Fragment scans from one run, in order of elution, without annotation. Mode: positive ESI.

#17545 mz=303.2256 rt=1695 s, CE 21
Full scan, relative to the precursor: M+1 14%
strong (>30%): 50.7541 93.7599 102.1277 237.3283 286.3208 291.4537 291.7803

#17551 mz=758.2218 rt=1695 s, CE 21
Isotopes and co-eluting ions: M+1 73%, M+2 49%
strong (>30%): 299.0619 758.2214
medium (5-30%): 149.0453 239.0952 281.0514 355.0701 359.0275 415.0365 429.0886 503.1083

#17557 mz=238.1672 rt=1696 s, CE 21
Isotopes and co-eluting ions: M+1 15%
strong (>30%): 238.1670
medium (5-30%): 131.0854 132.0888

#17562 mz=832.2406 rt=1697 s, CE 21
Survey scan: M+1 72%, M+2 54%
strong (>30%): 355.0699 832.2399
medium (5-30%): 221.0848 239.0952 281.0510 285.0104 299.0617 415.0362 429.0893 534.7368

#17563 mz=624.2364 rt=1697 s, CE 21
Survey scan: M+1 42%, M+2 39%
strong (>30%): 136.8918 139.0810 221.0845 225.0460 239.0946 294.7481 295.1039 369.1202 430.8646 624.2350

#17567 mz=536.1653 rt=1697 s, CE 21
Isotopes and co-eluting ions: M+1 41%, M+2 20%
strong (>30%): 203.0853 299.0614 536.1649
medium (5-30%): 76.0160 120.0623 281.0519 329.3851 410.0885 503.1046 510.2353

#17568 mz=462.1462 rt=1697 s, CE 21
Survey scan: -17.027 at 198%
strong (>30%): 203.0849
medium (5-30%): 58.9446 80.1123 104.9413 290.8696 337.7192 355.8240 379.4200

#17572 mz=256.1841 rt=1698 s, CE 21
strong (>30%): 256.1841
medium (5-30%): 194.0095
weak (<5%): 53.9944 59.0229 197.0256 234.2576

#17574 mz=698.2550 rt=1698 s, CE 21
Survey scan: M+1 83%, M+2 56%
strong (>30%): 221.0848 239.0955 295.1032 698.2540
medium (5-30%): 89.9579 223.2314 238.1670 281.0526 369.1223 466.1708

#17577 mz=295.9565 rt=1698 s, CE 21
strong (>30%): 90.9767 125.1074 207.1853
medium (5-30%): 77.8894 174.8661 198.8058

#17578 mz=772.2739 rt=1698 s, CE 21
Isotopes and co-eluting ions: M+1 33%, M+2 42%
strong (>30%): 122.9776 225.0431 231.8900 239.0947 295.1029 311.3184 359.0515 444.0502 772.2752

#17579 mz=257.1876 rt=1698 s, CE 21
strong (>30%): 257.1873
medium (5-30%): 69.0378 91.0801 210.9315

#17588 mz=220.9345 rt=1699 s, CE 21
strong (>30%): 90.9767 193.1252
medium (5-30%): 53.8951 60.0245 73.9828 79.8847 106.1196 138.1451 158.8796

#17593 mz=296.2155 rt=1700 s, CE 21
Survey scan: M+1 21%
strong (>30%): 207.1852 296.2153
medium (5-30%): 90.9767 125.1073 202.0779 232.9333
weak (<5%): 66.0054 73.0702 116.8481 122.8710

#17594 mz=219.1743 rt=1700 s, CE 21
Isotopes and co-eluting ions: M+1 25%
strong (>30%): 219.1743
medium (5-30%): 135.0628 202.0774 203.0818

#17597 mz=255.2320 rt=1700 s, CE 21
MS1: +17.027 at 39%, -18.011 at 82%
strong (>30%): 194.0093 202.0772 255.2316
medium (5-30%): 153.9569 165.9171 203.0812 237.2206

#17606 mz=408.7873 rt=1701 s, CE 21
strong (>30%): 202.0775
medium (5-30%): 186.8047 253.2115 376.9401

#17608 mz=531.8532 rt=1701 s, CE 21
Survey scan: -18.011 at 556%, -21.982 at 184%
strong (>30%): 202.0775
medium (5-30%): 68.9501 149.9904 154.1385 487.1288

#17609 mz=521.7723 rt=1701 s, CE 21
strong (>30%): 202.0774
medium (5-30%): 63.0195 65.9573 74.8946 102.0728 175.9455 340.8074 374.8664 393.2870

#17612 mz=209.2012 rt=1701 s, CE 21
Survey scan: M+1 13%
strong (>30%): 209.2011
medium (5-30%): 202.0775
weak (<5%): 50.9495 53.0015 95.9712 149.0229 190.9992 195.8750 203.0848

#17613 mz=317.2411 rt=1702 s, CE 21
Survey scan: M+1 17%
strong (>30%): 102.1276 202.0773
medium (5-30%): 81.0429 98.8803 159.0273 161.0280 167.0612 294.2466 311.2504

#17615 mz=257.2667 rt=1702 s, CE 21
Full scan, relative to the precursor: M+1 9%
strong (>30%): 257.2665
medium (5-30%): 134.9973 202.0779
weak (<5%): 53.9436 170.0179 247.2527

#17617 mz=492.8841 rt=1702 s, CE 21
strong (>30%): 102.1276
medium (5-30%): 103.1309 158.9643 202.0780 326.7381
weak (<5%): 64.0667 85.1011 223.0480 235.0527 356.9147

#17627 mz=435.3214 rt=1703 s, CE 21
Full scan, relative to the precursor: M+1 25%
strong (>30%): 50.8976 52.9186 54.0061 69.0336 98.9846 130.1563 230.1177 248.9997 272.1052 345.1632

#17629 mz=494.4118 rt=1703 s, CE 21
strong (>30%): 68.9192 87.0712 90.9572 102.1279 103.1311 239.2521 351.0739 460.5009

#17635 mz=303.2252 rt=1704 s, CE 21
strong (>30%): 102.1278 203.0850
medium (5-30%): 50.9419 74.0941 111.0845 253.1704 283.9105 291.1224

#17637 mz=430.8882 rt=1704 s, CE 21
strong (>30%): 98.9843 158.9640 203.0851 320.9197
medium (5-30%): 51.9232 55.0635 208.9527 318.3450 387.1936 430.8870

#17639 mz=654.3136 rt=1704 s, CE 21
strong (>30%): 203.0851
medium (5-30%): 121.1311 150.1384 374.2444 526.5438 624.9862

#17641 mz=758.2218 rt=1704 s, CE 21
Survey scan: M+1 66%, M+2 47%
strong (>30%): 299.0617 758.2213
medium (5-30%): 221.0845 239.0956 281.0506 355.0699 359.0288 415.0384 429.0882 503.1069

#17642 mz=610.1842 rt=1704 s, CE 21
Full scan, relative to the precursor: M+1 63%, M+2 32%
strong (>30%): 355.0699 610.1826
medium (5-30%): 221.0847 281.0505 285.0101 310.2181 330.3470 331.3540 407.8346 415.0372

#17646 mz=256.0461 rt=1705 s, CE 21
strong (>30%): 194.0092 202.0773 256.0459
medium (5-30%): 57.9309 82.9326 120.9408 160.9848 163.0039 203.0855 232.7495

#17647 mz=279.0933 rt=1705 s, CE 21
strong (>30%): 149.0233 202.0776 279.0932
medium (5-30%): 57.0700 167.0337 251.0714

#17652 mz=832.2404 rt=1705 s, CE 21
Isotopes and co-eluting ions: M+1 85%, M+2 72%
strong (>30%): 202.0779 355.0699 832.2399
medium (5-30%): 221.0845 239.0944 281.0513 299.0610 341.0159 415.0358 429.0875

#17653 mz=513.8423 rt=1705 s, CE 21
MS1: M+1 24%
strong (>30%): 202.0779
medium (5-30%): 60.0259 79.0739 188.2225 188.2335 203.0841 422.2386

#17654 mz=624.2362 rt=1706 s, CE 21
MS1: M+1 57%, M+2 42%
strong (>30%): 202.0776 221.0842 624.2353
medium (5-30%): 88.0982 203.0835 213.0555 225.0433 239.0949 295.1029 481.4421

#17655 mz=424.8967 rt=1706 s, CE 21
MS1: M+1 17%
strong (>30%): 158.9640 202.0774 424.8958
medium (5-30%): 79.8829 104.0871 166.9521 288.9202 296.3642 317.1502 393.3666

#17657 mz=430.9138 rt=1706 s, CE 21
strong (>30%): 98.9843 158.9639 202.0777
medium (5-30%): 79.0224 203.0852 208.9543

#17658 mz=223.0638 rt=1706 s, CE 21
strong (>30%): 202.0778 223.0632
medium (5-30%): 72.0745 122.0870 147.1639 147.9362 149.0231

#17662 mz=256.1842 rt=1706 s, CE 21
strong (>30%): 256.1841
medium (5-30%): 194.0091 202.0780
weak (<5%): 103.9994 161.1865 203.0845

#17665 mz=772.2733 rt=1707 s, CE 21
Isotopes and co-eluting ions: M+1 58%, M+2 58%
strong (>30%): 202.0777 772.2720
medium (5-30%): 216.2010 221.0843 221.9884 344.6715 391.4299 443.9565

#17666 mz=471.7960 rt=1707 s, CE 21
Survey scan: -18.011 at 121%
strong (>30%): 51.6789 54.1023 77.6197 122.5095 134.3749 164.4123 198.0022 203.0863 256.3321 372.7842

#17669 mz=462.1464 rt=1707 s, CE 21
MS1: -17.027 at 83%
strong (>30%): 80.1887 84.7410 167.9669 207.4847 235.3701 387.9181

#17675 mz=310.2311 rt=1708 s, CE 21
strong (>30%): 125.1075 310.2316
medium (5-30%): 58.9800 126.0300 207.1859 241.9560 260.9748 285.1359 299.8380

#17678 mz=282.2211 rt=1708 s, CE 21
strong (>30%): 282.2216
medium (5-30%): 55.9386 60.0100 87.8985 89.0915 90.9767 238.9239 252.1751

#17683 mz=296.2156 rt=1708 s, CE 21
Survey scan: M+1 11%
strong (>30%): 207.1855 296.2152
medium (5-30%): 82.8667 90.9767 125.1073

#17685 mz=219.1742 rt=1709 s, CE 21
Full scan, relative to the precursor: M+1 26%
strong (>30%): 219.1742
medium (5-30%): 49.9620 69.0735 72.9211 87.1122 135.9908 179.0340

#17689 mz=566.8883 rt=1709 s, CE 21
strong (>30%): 76.8883 109.0388 127.8688 172.9552 237.2593 239.1502 240.8808 317.8203 339.3691 527.9727

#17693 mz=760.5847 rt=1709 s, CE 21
strong (>30%): 149.0450 184.0737 281.0513 299.0616 301.0606 355.0699 361.0259 417.0372 505.1053 760.5851

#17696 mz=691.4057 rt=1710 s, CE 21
strong (>30%): 203.0855
medium (5-30%): 102.1335 114.0933 129.1575 140.0294 206.2405 584.0291

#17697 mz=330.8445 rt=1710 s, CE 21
strong (>30%): 53.0709 75.0286 114.0493 142.9151 148.1181 200.1113 277.7751 325.4000 330.8443

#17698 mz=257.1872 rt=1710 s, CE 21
strong (>30%): 203.0859 257.1881
medium (5-30%): 61.0447 185.8552 193.0674 213.9402 237.0395

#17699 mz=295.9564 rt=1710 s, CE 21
strong (>30%): 90.9768 125.1073 207.1853
medium (5-30%): 51.0714 58.0340 66.9781 78.8909 85.0097 193.0520 256.1686

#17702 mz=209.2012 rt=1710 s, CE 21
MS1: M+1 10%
strong (>30%): 209.2010
weak (<5%): 52.0013 79.0884 180.2333 206.1470

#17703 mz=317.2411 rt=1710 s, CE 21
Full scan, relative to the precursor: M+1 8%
strong (>30%): 63.8959 90.0235 98.1060 102.1278 129.9423 188.8262 264.9908 294.1587

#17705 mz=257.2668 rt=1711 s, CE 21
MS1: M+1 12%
strong (>30%): 257.2668
medium (5-30%): 120.8926 132.8454 196.0048 239.1477 243.0533 248.8904

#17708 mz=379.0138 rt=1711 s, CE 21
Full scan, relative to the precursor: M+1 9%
strong (>30%): 70.0270 133.8351 337.9716 348.0399

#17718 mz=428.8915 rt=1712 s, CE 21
strong (>30%): 203.0859 359.0271
medium (5-30%): 70.0001 98.9843 274.8293

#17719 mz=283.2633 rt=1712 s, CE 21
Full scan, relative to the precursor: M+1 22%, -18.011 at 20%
strong (>30%): 203.0855 283.2634
medium (5-30%): 82.0427 92.9111 169.1955 183.8843 185.7775 258.2365 268.7674

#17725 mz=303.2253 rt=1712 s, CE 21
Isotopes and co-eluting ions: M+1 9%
strong (>30%): 102.1277 203.0850
medium (5-30%): 88.1123 206.2283

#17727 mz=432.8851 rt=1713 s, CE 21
strong (>30%): 98.9840 133.0851 191.0037 210.9505 225.9560 247.7695 409.1988 432.8847

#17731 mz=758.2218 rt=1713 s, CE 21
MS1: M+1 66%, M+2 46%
strong (>30%): 758.2212
medium (5-30%): 203.0853 239.0948 281.0508 299.0618 355.0708 359.0294 415.0376 429.0872 503.1064

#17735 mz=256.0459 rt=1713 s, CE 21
strong (>30%): 194.0092 203.0854 256.0458
medium (5-30%): 171.1185

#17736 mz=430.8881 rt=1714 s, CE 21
strong (>30%): 98.9842 158.9639 203.0856
medium (5-30%): 68.8976 83.8916 233.1952 246.2056 352.0861 385.7156 430.8873

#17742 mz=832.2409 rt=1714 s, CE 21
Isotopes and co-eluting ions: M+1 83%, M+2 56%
strong (>30%): 355.0700 832.2396
medium (5-30%): 149.0444 221.0845 239.0956 281.0511 299.0622 359.0278 415.0348 503.1079

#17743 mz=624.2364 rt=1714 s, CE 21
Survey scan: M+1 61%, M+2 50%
strong (>30%): 221.0850 225.0431 239.0943 243.8910 269.9817 295.1028 326.0488 332.3385 499.0181 624.2338

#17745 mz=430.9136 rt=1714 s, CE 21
strong (>30%): 98.9841 158.9643 203.0860
medium (5-30%): 81.0118 210.1013 294.8777 361.0257 416.9231

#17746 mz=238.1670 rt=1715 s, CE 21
strong (>30%): 238.1671
medium (5-30%): 131.0855 132.0885 179.8506
weak (<5%): 99.9309

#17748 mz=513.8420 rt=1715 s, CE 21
strong (>30%): 95.9071 99.9477 141.0966 162.1094 399.3242 403.4261 484.9104

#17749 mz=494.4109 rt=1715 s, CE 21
strong (>30%): 203.0856
medium (5-30%): 52.9729 69.0858 100.0189 129.8857 152.9045 174.0517 245.7309 289.0018 494.4069

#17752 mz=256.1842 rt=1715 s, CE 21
strong (>30%): 256.1843
medium (5-30%): 194.0093 203.0861
weak (<5%): 62.9244 66.0916 107.1313

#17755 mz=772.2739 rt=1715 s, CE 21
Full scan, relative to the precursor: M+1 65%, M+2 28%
strong (>30%): 203.0850 772.2731
medium (5-30%): 295.1033 322.7999 480.8970 488.6639 550.8297

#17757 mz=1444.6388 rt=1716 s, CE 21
strong (>30%): 497.2972 636.6380 1274.3840 1290.1572

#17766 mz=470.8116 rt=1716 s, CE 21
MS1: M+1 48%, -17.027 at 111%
strong (>30%): 70.0181 75.9232 102.1132 129.1356 217.9830 239.0139 261.2639 269.8112 392.3108 441.1096

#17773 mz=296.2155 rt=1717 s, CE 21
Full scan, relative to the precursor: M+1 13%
strong (>30%): 125.1073 207.1858 296.2157
medium (5-30%): 50.0792 53.9868 61.9275 90.9768 192.9506 202.8345 265.9969

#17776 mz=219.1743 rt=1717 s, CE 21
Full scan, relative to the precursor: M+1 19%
strong (>30%): 202.0777 219.1745
medium (5-30%): 53.0320 65.9020 102.0587 128.9762 191.9405

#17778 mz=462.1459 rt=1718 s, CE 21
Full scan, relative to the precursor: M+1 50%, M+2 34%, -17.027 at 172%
strong (>30%): 202.0779
medium (5-30%): 152.6983 181.9705 186.7712 272.5305 302.6094 413.3328

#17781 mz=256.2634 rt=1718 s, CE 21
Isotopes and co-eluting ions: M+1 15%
strong (>30%): 256.2633
medium (5-30%): 194.0093
weak (<5%): 53.0595 190.0563 202.0778 203.0830

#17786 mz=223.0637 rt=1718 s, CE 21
strong (>30%): 202.0777 223.0634
medium (5-30%): 102.1048 149.0232 203.0836

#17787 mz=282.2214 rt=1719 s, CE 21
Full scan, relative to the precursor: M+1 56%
strong (>30%): 202.0779 282.2216
medium (5-30%): 60.9439 90.9765 140.8290 143.0089 203.0830 213.2346 236.8859

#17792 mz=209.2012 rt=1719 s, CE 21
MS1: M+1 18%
strong (>30%): 209.2010
medium (5-30%): 202.0776
weak (<5%): 48.9560 90.1143 154.0384 158.8974 203.0854

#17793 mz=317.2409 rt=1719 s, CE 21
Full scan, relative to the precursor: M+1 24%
strong (>30%): 102.1278 202.0777
medium (5-30%): 81.9897 102.1210 109.0515 203.0821 244.8360 259.2015

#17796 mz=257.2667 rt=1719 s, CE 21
strong (>30%): 202.0779 257.2667
medium (5-30%): 65.0071 94.8856 110.9476 162.0410 250.9986

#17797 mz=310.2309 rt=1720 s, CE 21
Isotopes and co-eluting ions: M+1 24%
strong (>30%): 202.0775 207.1855 310.2316
medium (5-30%): 125.1069 134.8848 146.9686 159.8292 226.9056 252.0097 277.9901

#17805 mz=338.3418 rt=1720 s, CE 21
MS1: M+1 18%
strong (>30%): 338.3416
medium (5-30%): 78.7466 81.2350 85.8112 172.7702 177.0482

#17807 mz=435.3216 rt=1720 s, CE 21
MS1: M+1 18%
strong (>30%): 57.0779 63.1636 73.1853 78.6688 198.5304 218.7693 280.9938

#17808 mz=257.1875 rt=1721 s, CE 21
strong (>30%): 257.1879
medium (5-30%): 213.0464

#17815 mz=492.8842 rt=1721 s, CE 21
strong (>30%): 102.1277
medium (5-30%): 158.9644 182.2042 322.9632 356.9101 358.1944 488.4885 492.8853

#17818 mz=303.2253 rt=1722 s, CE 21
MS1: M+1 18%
strong (>30%): 56.0606 65.9964 77.9731 102.1277 131.8814

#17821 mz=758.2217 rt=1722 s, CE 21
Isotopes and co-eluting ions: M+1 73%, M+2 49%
strong (>30%): 299.0614 758.2211
medium (5-30%): 149.0449 167.0556 281.0508 355.0696 359.0283 415.0367 429.0900 503.1063

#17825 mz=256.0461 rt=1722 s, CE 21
strong (>30%): 194.0091 203.0858 256.0460
medium (5-30%): 107.9848 151.8852 161.1688 162.0487 212.1016

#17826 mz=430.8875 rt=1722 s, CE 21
strong (>30%): 98.9842 158.9639
medium (5-30%): 51.0530 58.9667 95.0880 109.8748 318.0418 361.0221 413.4343 430.8875

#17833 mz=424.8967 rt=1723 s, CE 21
strong (>30%): 158.9641 203.0862 424.8948
medium (5-30%): 78.8949 87.0114 134.8353 147.8303

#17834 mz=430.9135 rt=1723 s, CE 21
strong (>30%): 98.9843 158.9635
medium (5-30%): 95.9664 126.1519 131.0206 157.0419 354.2017 399.4378

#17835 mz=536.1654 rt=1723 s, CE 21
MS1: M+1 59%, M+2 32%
strong (>30%): 281.0504 299.0613 536.1625
medium (5-30%): 63.0283 109.1206 153.0446 218.1394

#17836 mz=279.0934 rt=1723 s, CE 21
strong (>30%): 149.0233 279.0930
medium (5-30%): 50.0484 57.0699 164.0761 167.0340 223.0761 247.8085 251.0702

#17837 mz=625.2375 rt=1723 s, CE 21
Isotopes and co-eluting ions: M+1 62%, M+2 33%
strong (>30%): 203.0855 625.2380
medium (5-30%): 101.1077 132.1288 135.0890 195.1080 296.3576 333.9909 395.6501 582.2984

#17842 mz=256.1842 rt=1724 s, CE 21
strong (>30%): 256.1841
medium (5-30%): 194.0090
weak (<5%): 123.0765 125.1069 203.0696 209.0782 222.9081

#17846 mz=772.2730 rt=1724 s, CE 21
strong (>30%): 90.9268 95.9483 120.8688 221.0841 772.2700

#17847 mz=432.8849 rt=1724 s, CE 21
strong (>30%): 55.4337 57.0268 63.2159 66.2800 98.9842 144.6031 153.8370 154.3741 258.5983 346.5990

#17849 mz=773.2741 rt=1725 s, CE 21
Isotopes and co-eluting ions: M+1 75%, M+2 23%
strong (>30%): 179.0561 213.1936 362.7866 773.2734

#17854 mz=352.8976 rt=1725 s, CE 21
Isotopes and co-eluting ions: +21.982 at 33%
strong (>30%): 80.9479 292.9813 296.7541

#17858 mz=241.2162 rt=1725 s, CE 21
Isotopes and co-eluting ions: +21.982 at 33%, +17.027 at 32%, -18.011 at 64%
strong (>30%): 203.0854 241.2164
medium (5-30%): 63.8838 72.8801 72.8829 116.9667 134.0421 143.1606 198.0741 234.7623

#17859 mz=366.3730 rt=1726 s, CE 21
strong (>30%): 177.1145 366.3735
medium (5-30%): 115.9698 167.9749

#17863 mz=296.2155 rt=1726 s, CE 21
strong (>30%): 207.1855 296.2152
medium (5-30%): 90.9766 125.1075 158.1570 203.0856 227.8861
weak (<5%): 70.0959

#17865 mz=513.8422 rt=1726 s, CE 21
strong (>30%): 95.0992 96.9309 97.0954 204.2045 497.8204

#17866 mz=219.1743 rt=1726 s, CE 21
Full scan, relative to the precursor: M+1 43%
strong (>30%): 219.1744
medium (5-30%): 48.9512 59.9508 137.1078 202.0897

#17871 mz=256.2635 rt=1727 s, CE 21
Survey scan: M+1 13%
strong (>30%): 256.2635
medium (5-30%): 194.0093 203.0852
weak (<5%): 129.9133 155.0013 189.1236 202.0654

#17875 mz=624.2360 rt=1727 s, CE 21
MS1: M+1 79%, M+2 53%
strong (>30%): 119.3344 234.0706

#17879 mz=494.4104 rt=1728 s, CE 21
strong (>30%): 203.0853
medium (5-30%): 74.9950 108.9776 322.1566 360.7136

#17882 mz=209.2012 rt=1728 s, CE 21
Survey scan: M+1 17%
strong (>30%): 209.2011
weak (<5%): 198.8512

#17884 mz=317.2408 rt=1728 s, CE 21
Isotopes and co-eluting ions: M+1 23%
strong (>30%): 102.1276 203.0852
medium (5-30%): 249.2574

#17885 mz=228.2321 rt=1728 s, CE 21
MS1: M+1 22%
strong (>30%): 228.2322
weak (<5%): 71.9621 143.9679

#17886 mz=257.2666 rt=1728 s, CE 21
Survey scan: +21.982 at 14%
strong (>30%): 257.2669
medium (5-30%): 74.8950 78.9241 97.9161 124.8964 170.0489 195.0885 233.1045

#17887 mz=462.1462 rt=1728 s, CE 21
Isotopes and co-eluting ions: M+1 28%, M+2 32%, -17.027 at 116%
strong (>30%): 58.0740 72.9234 83.1165 119.0882 197.1449 240.0850 241.9597 376.3356 382.6855

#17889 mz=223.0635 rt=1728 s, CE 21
strong (>30%): 223.0637
medium (5-30%): 57.9908 63.9951 121.1015 149.0234

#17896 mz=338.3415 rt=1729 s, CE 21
strong (>30%): 338.3417
medium (5-30%): 50.2933 59.7654 61.2853 72.0714 149.3942 177.4228 208.7005 209.6072 305.8067

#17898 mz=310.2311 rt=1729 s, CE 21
strong (>30%): 203.0861 207.1858 310.2314
medium (5-30%): 125.1076 179.1172

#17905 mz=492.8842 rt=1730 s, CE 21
strong (>30%): 102.1276 202.0777
medium (5-30%): 54.9836 93.0352 126.8354 158.9639 202.8513 288.8898 369.9691 492.8858

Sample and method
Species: Homo sapiens; human cytomegalovirus
Mass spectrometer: Thermo Orbitrap Exploris 240
Treatment: HCMV infection with vehicle (water)
Strain: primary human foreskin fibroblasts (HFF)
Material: cultured primary fibroblast cells
Time: 72 hours post infection
Method: positive mode, reversed phase C18
Run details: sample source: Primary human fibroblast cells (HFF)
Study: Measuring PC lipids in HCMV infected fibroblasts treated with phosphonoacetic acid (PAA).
